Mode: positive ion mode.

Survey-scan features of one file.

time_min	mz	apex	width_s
0.72	112.968	9.3e1	5
0.72	214.917	7.7e1	4
0.72	215.915	4.5e1	3
0.77	510.786	2.0e2	3
0.77	426.828	1.1e2	3
0.77	932.582	1.0e2	3
0.77	1098.524	8.6e1	2
0.77	1166.487	7.0e1	3
0.77	530.762	6.4e1	3
0.77	662.733	4.4e1	2
0.78	526.758	5.5e2	3
0.78	442.797	4.0e2	3
0.78	444.797	1.9e2	3
0.78	626.694	1.6e2	4
0.78	358.838	1.5e2	3
0.78	294.847	1.2e2	3
0.78	780.641	1.1e2	4
0.78	930.594	1.1e2	3
0.78	762.672	1.0e2	3
0.78	712.654	8.2e1	3
0.78	1016.554	7.4e1	2
0.78	1536.304	4.3e1	2
0.79	290.847	2.7e3	3
0.79	206.882	1.6e3	2
0.79	542.731	1.1e3	3
0.79	458.770	8.2e2	3
0.79	208.886	5.0e2	3
0.79	274.877	4.8e2	3
0.79	528.756	3.0e2	4
0.79	124.925	2.2e2	4
0.79	778.645	1.7e2	2
0.79	794.615	1.4e2	3
0.79	718.612	1.3e2	2
0.79	946.565	1.3e2	3
0.79	700.642	1.2e2	2
0.79	864.598	1.2e2	3
0.79	696.679	1.2e2	3
0.79	1120.452	9.3e1	2
0.79	1122.466	8.1e1	2
0.79	207.892	7.2e1	3
0.79	848.616	7.0e1	3
0.79	1106.477	6.7e1	3
0.79	1014.553	6.7e1	3
0.79	459.781	6.4e1	3
0.79	1076.490	6.3e1	3
0.79	1090.490	5.0e1	2
0.79	940.559	4.7e1	3
0.79	292.848	9.5e2	3
0.79	122.923	9.3e2	4
0.79	460.771	4.0e2	3
0.79	374.812	1.7e2	3
0.79	380.768	1.5e2	2
0.79	1048.505	7.9e1	3
0.79	1374.372	5.0e1	3
0.79	1226.433	4.4e1	3
0.81	212.850	2.9e2	2
0.82	185.034	4.7e2	3
0.82	175.120	1.1e2	2
0.83	184.074	8.7e1	3
0.84	104.105	4.9e2	5
0.84	147.078	2.2e2	4
0.84	298.994	4.4e1	3
0.85	130.049	3.7e2	4
0.85	258.112	1.2e2	3
0.85	148.059	5.3e2	4
0.85	104.072	1.1e2	2
0.85	102.056	1.0e2	4
0.85	134.051	5.3e1	2
0.87	203.054	5.3e1	4
0.88	219.029	1.3e2	5
0.89	455.118	3.2e2	3
0.90	138.055	2.2e2	3
0.91	293.065	4.4e2	2
0.92	263.019	3.6e2	9
0.92	116.070	3.0e2	3
0.92	111.045	7.2e1	2
0.93	1065.309	1.3e2	3
0.93	489.193	1.1e2	5
0.94	543.133	7.8e2	2
0.94	382.081	6.9e2	5
0.94	383.081	5.7e2	5
0.94	365.107	4.8e2	5
0.94	335.066	4.4e2	2
0.94	145.051	2.0e2	3
0.94	163.061	1.3e2	3
0.94	523.190	1.2e2	3
0.94	783.218	8.6e1	4
0.94	279.052	7.8e1	4
0.94	261.042	7.8e1	4
0.94	123.058	7.3e1	3
0.94	503.212	4.9e1	2
0.94	448.173	4.3e1	4
0.95	325.113	6.7e2	3
0.95	276.121	3.1e2	3
0.95	127.039	3.0e2	3
0.95	1032.309	9.4e1	4
0.95	147.079	7.4e1	3
0.95	883.256	6.6e1	2
0.96	348.070	7.8e2	2
0.96	723.198	2.9e2	4
